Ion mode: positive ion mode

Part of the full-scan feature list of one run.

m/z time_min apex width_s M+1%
553.773 4.17 4.9e4 2 -
557.481 4.17 4.7e4 2 -
544.192 4.17 4.5e4 2 -
771.076 4.17 4.4e4 3 -
557.619 4.17 4.4e4 2 -
958.595 4.17 4.1e4 2 -
538.336 4.17 4.1e4 3 -
958.340 4.17 4.0e4 1 -
551.193 4.17 4.0e4 2 -
636.719 4.17 3.7e4 1 -
553.926 4.17 3.5e4 1 -
647.373 4.17 3.5e4 2 -
948.576 4.17 3.2e4 2 -
634.575 4.17 3.1e4 1 -
959.832 4.17 2.7e4 1 -
959.580 4.17 2.7e4 1 -
641.718 4.17 2.7e4 2 -
642.232 4.18 5.9e4 3 80
563.205 4.18 5.6e4 2 -
556.063 4.18 5.6e4 2 -
642.894 4.18 5.4e4 2 83
556.205 4.18 5.1e4 2 -
555.923 4.18 4.9e4 2 -
779.087 4.18 4.7e4 2 -
563.777 4.18 4.5e4 2 -
553.628 4.18 4.4e4 2 -
780.477 4.18 4.4e4 2 -
649.403 4.18 4.3e4 2 -
556.347 4.18 4.2e4 2 -
563.624 4.18 4.1e4 2 -
560.059 4.18 3.9e4 2 -
771.677 4.18 3.9e4 2 -
969.600 4.18 3.8e4 2 -
563.346 4.18 3.8e4 2 -
657.087 4.18 3.5e4 2 -
781.067 4.18 3.4e4 2 -
649.231 4.18 3.3e4 2 -
647.722 4.18 3.3e4 2 102
643.897 4.18 3.0e4 1 -
565.781 4.18 2.8e4 2 -
633.568 4.18 2.7e4 1 -
650.582 4.18 2.6e4 1 -
661.406 4.18 6.2e4 2 -
652.083 4.18 5.7e4 2 143
562.351 4.18 5.7e4 2 -
650.228 4.18 5.7e4 2 60
568.493 4.18 5.5e4 2 -
779.290 4.18 5.4e4 2 -
780.281 4.18 5.4e4 2 57
562.917 4.18 5.2e4 2 -
654.728 4.18 5.1e4 2 53
646.395 4.18 4.9e4 2 102
567.934 4.18 4.7e4 2 -
562.207 4.18 4.5e4 2 -
567.781 4.18 4.5e4 2 -
788.092 4.18 4.3e4 2 -
656.906 4.18 4.2e4 3 -
559.775 4.18 4.1e4 2 -
560.620 4.18 4.0e4 2 -
562.779 4.18 3.9e4 2 -
650.064 4.18 3.7e4 2 -
561.932 4.18 3.5e4 1 -
568.229 4.18 3.4e4 1 -
779.488 4.18 3.4e4 2 -
566.350 4.18 3.3e4 2 -
664.092 4.18 3.2e4 2 -
969.355 4.18 3.1e4 2 -
790.079 4.18 2.8e4 1 -
564.470 4.18 2.8e4 1 -
570.347 4.18 2.7e4 2 -
970.838 4.18 2.5e4 2 -
569.352 4.19 6.2e4 2 -
666.920 4.19 6.0e4 2 100
568.931 4.19 5.6e4 2 -
569.635 4.19 5.6e4 2 -
575.492 4.19 4.8e4 2 -
789.088 4.19 4.8e4 3 -
562.640 4.19 4.7e4 2 -
787.890 4.19 4.5e4 2 -
569.918 4.19 4.4e4 2 -
788.885 4.19 4.2e4 2 -
661.573 4.19 4.2e4 2 -
578.630 4.19 4.2e4 1 -
569.208 4.19 4.2e4 2 -
570.202 4.19 4.1e4 2 -
568.083 4.19 4.0e4 2 -
664.736 4.19 3.9e4 2 90
572.784 4.19 3.9e4 2 -
566.203 4.19 3.9e4 3 -
571.934 4.19 3.9e4 2 -
571.783 4.19 3.8e4 2 -
980.605 4.19 3.6e4 2 -
565.930 4.19 3.4e4 1 -
789.285 4.19 3.4e4 2 -
578.086 4.19 3.3e4 2 -
657.400 4.19 3.2e4 1 146
584.645 4.19 3.1e4 2 -
991.613 4.19 3.1e4 2 -
980.357 4.19 3.1e4 1 65
573.205 4.19 3.0e4 2 -
